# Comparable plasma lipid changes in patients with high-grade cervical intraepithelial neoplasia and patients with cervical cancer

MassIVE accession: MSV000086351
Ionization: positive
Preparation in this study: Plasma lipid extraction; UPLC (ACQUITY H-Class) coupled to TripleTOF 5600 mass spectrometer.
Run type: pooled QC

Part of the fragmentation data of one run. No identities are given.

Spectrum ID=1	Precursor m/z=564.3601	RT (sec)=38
m/z (Th), Relative
165.091, 4
177.110, 4
189.078, 4
309.202, 4
407.260, 4
440.828, 4
441.986, 4
490.802, 4
491.341, 4
502.987, 4
523.213, 4
546.087, 4
547.309, 4
547.319, 8
547.333, 8
564.354, 68
564.360, 100
564.367, 48

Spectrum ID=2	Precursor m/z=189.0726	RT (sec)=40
m/z (Th), Relative
59.062, 5
62.990, 5
72.082, 5
76.084, 5
84.963, 5
88.076, 5
89.024, 5
90.023, 5
99.120, 5
100.076, 5
105.034, 5
126.052, 5
128.086, 5
128.959, 5
131.079, 5
144.075, 5
145.085, 5
189.070, 100
189.074, 91

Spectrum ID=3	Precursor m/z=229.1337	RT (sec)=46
m/z (Th), Relative
56.051, 4
146.919, 9
211.131, 9
229.130, 100

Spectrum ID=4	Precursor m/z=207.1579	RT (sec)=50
m/z (Th), Relative
89.056, 11
89.060, 17
133.083, 17
146.914, 17
146.917, 17
151.089, 11
151.096, 33
151.100, 17
207.155, 55
207.159, 100

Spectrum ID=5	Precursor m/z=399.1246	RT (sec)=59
m/z (Th), Relative
59.061, 11
299.154, 11
338.974, 11
399.129, 100

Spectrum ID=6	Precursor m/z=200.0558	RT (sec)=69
m/z (Th), Relative
54.989, 17
98.973, 100
98.977, 89
98.984, 33
139.993, 11
139.997, 22
140.000, 83
140.003, 67
140.010, 17
158.993, 45
158.997, 61
159.027, 28
159.032, 50
159.038, 17
200.055, 17

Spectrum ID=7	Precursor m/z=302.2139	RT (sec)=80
m/z (Th), Relative
123.117, 14
163.074, 14
165.159, 14
172.945, 14
189.160, 14
241.983, 14
253.221, 14
284.967, 14
285.177, 14
285.186, 29
285.215, 22
285.234, 14
285.256, 7
302.212, 100

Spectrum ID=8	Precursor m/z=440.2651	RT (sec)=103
m/z (Th), Relative
113.128, 15
180.978, 15
198.983, 30
198.989, 30
198.993, 65
199.001, 20
311.116, 25
423.224, 25
423.233, 45
423.245, 25
440.260, 100
440.269, 90

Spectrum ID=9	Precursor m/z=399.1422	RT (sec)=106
m/z (Th), Relative
59.063, 38
399.139, 100
399.144, 87

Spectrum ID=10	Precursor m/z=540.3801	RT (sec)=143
m/z (Th), Relative
482.286, 17
482.307, 55
482.317, 100
482.323, 72
482.332, 50
482.338, 50
540.381, 55

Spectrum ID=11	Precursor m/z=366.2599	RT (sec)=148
m/z (Th), Relative
88.112, 100
88.115, 67
349.291, 11
366.260, 67

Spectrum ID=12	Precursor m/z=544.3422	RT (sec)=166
m/z (Th), Relative
59.062, 13
404.019, 6
457.024, 6
461.275, 6
462.021, 6
480.562, 6
482.233, 6
483.220, 6
483.792, 6
485.279, 6
544.340, 99
544.346, 100

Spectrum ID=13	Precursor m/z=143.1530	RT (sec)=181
m/z (Th), Relative
82.998, 8
83.006, 8
84.080, 12
84.085, 12
101.006, 8
101.103, 8
101.107, 12
101.110, 19
101.117, 12
102.087, 8
143.151, 38
143.154, 100

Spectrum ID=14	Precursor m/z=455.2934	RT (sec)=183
m/z (Th), Relative
282.274, 4
313.278, 4
314.262, 6
314.277, 10
437.265, 8
437.277, 8
437.291, 17
453.464, 4
455.292, 100

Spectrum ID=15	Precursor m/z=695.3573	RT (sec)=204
m/z (Th), Relative
59.059, 4
59.067, 4
589.308, 4
607.240, 4
613.527, 4
615.120, 4
633.068, 4
633.150, 4
695.350, 63
695.358, 100

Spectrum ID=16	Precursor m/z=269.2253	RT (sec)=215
m/z (Th), Relative
57.076, 2
69.069, 5
81.076, 5
93.073, 7
93.075, 5
107.084, 7
109.105, 7
121.097, 5
121.111, 5
135.117, 5
145.099, 5
157.098, 5
159.112, 5
159.120, 5
177.166, 5
189.156, 5
213.160, 2
213.166, 5
251.193, 5
269.223, 38
269.225, 100
269.227, 72

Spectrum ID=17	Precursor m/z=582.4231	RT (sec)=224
m/z (Th), Relative
184.070, 13
524.342, 13
524.359, 61
524.372, 100
524.388, 39
524.414, 13
582.417, 43

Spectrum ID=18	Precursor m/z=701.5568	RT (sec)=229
m/z (Th), Relative
172.116, 5
684.388, 9
701.549, 100
701.560, 58

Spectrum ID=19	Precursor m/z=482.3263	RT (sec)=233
m/z (Th), Relative
283.176, 10
341.298, 58
341.306, 100
465.379, 21
482.325, 95
482.331, 58

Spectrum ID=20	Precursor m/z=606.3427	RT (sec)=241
m/z (Th), Relative
104.111, 9
185.993, 9
407.295, 9
487.270, 9
544.640, 9
546.286, 9
546.336, 9
546.934, 9
606.339, 37
606.346, 100

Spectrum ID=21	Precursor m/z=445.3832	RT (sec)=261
m/z (Th), Relative
59.064, 37
341.024, 10
429.089, 10
445.382, 63
445.388, 100

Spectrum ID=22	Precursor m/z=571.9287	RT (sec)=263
m/z (Th), Relative
563.408, 15
571.921, 65
571.928, 50
571.935, 100

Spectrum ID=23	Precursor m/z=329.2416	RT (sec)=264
m/z (Th), Relative
98.982, 13
174.990, 23
176.988, 10
251.000, 27
252.996, 40
253.001, 23
253.005, 10
329.241, 80
329.246, 100

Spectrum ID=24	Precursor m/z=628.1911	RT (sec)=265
m/z (Th), Relative
223.065, 17
241.068, 11
297.071, 11
371.091, 50
371.108, 55
445.126, 33
628.190, 100
628.197, 83

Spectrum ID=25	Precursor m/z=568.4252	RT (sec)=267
m/z (Th), Relative
415.292, 10
476.356, 15
551.456, 29
568.420, 100
568.430, 60

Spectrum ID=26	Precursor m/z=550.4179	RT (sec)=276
m/z (Th), Relative
59.063, 5
541.406, 10
541.889, 10
541.899, 16
550.415, 100

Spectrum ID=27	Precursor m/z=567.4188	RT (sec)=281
m/z (Th), Relative
59.065, 5
487.387, 10
549.391, 16
549.414, 21
565.667, 5
565.735, 5
567.416, 53
567.426, 100

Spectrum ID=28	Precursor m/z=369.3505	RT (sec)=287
m/z (Th), Relative
59.063, 4
221.232, 9
243.211, 9
369.348, 100
369.354, 61

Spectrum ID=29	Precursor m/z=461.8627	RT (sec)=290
m/z (Th), Relative
221.138, 14
341.017, 29
429.078, 22
429.083, 22
445.102, 29
445.108, 71
445.114, 100
445.125, 78
453.355, 43
461.857, 64

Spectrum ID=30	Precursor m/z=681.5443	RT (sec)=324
m/z (Th), Relative
681.456, 15
681.482, 66
681.493, 69
681.504, 100
681.522, 64
681.537, 34
681.544, 85
681.552, 75
681.563, 69
681.585, 51
681.983, 51
681.995, 54
682.009, 24

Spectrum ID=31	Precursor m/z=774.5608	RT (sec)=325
m/z (Th), Relative
756.521, 20
756.540, 33
756.556, 29
756.564, 45
774.558, 100

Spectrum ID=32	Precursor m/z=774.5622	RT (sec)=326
m/z (Th), Relative
756.522, 46
756.541, 77
756.549, 100
756.561, 69
756.568, 84
774.566, 77

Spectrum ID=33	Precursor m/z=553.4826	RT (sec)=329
m/z (Th), Relative
133.083, 4
536.441, 7
536.447, 18
536.480, 15
551.772, 8
553.476, 74
553.486, 100

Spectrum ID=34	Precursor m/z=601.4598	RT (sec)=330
m/z (Th), Relative
64.981, 4
592.923, 7
593.415, 7
601.461, 100

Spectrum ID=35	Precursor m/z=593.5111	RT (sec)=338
m/z (Th), Relative
584.922, 30
584.928, 40
593.506, 100
593.513, 100

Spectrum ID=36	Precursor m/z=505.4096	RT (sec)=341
m/z (Th), Relative
59.062, 28
496.874, 72
505.405, 100

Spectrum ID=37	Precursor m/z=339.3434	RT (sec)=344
m/z (Th), Relative
57.071, 4
304.308, 7
322.302, 4
322.315, 7
322.323, 15
323.020, 4
330.409, 4
339.344, 100

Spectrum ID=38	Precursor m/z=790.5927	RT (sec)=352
m/z (Th), Relative
184.078, 21
756.560, 28
772.534, 28
772.546, 34
772.558, 21
790.589, 100
790.601, 51

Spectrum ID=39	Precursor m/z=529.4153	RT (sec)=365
m/z (Th), Relative
59.063, 32
59.068, 13
471.110, 9
471.141, 9
529.412, 73
529.422, 100

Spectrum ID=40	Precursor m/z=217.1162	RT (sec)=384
m/z (Th), Relative
69.070, 18
98.978, 28
153.049, 18
158.009, 100
158.015, 91

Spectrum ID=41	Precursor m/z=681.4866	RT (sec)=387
m/z (Th), Relative
132.134, 6
578.135, 13
681.490, 100

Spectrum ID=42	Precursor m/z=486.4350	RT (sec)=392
m/z (Th), Relative
59.056, 7
59.064, 22
59.073, 7
88.115, 7
303.192, 7
343.950, 7
384.952, 7
399.248, 7
424.786, 7
424.926, 7
424.949, 7
486.433, 100

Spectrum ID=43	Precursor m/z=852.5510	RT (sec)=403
m/z (Th), Relative
184.068, 6
835.535, 12
852.541, 93
852.553, 100

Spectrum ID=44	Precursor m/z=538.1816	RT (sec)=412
m/z (Th), Relative
281.050, 20
283.050, 15
505.085, 20
505.110, 30
521.121, 20
521.131, 35
521.147, 20
538.182, 100

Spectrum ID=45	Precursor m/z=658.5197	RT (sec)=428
m/z (Th), Relative
177.103, 5
497.361, 16
497.373, 26
497.379, 47
497.398, 21
641.475, 10
658.523, 100

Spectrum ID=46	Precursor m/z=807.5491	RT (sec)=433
m/z (Th), Relative
184.072, 5
578.886, 5
641.872, 5
701.702, 5
702.926, 5
703.788, 5
712.756, 5
713.839, 5
714.745, 5
714.855, 5
720.043, 5
745.036, 5
807.553, 100

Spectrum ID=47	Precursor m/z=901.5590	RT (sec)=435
m/z (Th), Relative
623.492, 25
624.487, 31
624.502, 43
624.512, 31
624.519, 37
884.523, 43
884.544, 49
901.556, 100
901.564, 100

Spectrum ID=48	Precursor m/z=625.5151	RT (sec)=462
m/z (Th), Relative
265.250, 5
567.416, 5
572.246, 5
581.797, 5
594.151, 5
594.712, 5
595.267, 5
625.511, 100

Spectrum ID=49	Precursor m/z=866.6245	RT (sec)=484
m/z (Th), Relative
807.581, 11
808.529, 22
808.549, 25
808.565, 51
808.581, 22
808.589, 44
808.597, 29
808.605, 22
866.617, 100
866.630, 89

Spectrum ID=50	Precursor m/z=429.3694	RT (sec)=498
m/z (Th), Relative
59.062, 7
59.067, 4
411.362, 4
429.365, 37
429.371, 100

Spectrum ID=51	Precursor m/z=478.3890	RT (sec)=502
m/z (Th), Relative
59.062, 4
88.110, 22
88.115, 48
478.387, 100
478.393, 63

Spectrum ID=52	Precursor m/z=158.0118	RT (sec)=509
m/z (Th), Relative
54.985, 4
54.992, 4
97.994, 9
98.960, 14
98.971, 19
98.975, 73
98.984, 17
140.005, 4
158.013, 100

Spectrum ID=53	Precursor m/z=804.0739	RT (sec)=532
m/z (Th), Relative
542.494, 100
621.492, 100
779.604, 100
783.582, 100
802.013, 100

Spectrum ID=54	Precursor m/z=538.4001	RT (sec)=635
m/z (Th), Relative
281.054, 8
283.047, 13
417.029, 8
451.014, 8
505.106, 13
521.123, 17
538.397, 100
538.407, 62

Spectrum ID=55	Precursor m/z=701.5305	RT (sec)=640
m/z (Th), Relative
59.062, 1
337.267, 3
338.275, 3
364.266, 3
365.265, 3
560.503, 3
701.521, 55
701.528, 100
701.536, 59

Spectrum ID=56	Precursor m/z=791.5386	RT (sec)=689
m/z (Th), Relative
787.569, 21
787.581, 50
787.589, 100
787.597, 64
787.605, 39
787.613, 43
791.531, 32
791.539, 56

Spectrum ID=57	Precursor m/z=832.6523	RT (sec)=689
m/z (Th), Relative
774.578, 26
774.586, 22
774.594, 42
774.605, 26
774.617, 26
832.641, 84
832.649, 100
832.661, 54

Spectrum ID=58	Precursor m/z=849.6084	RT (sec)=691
m/z (Th), Relative
791.595, 13
808.564, 13
846.935, 13
849.605, 77
849.618, 100

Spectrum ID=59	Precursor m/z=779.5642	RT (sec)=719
m/z (Th), Relative
720.581, 18
721.578, 54
721.586, 45
721.594, 99
721.605, 36
779.556, 100

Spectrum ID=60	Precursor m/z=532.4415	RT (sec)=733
m/z (Th), Relative
143.015, 15
329.212, 31
329.220, 19
514.375, 8
515.404, 89
515.417, 88
532.437, 100

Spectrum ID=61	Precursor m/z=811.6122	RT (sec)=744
m/z (Th), Relative
184.070, 7
753.552, 7
753.559, 10
800.604, 7
811.616, 100

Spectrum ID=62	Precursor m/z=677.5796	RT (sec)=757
m/z (Th), Relative
59.064, 21
532.873, 3
561.860, 3
571.749, 3
576.879, 3
677.574, 69
677.585, 100

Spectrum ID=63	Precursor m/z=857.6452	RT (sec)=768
m/z (Th), Relative
184.076, 6
857.633, 70
857.641, 100
857.654, 82
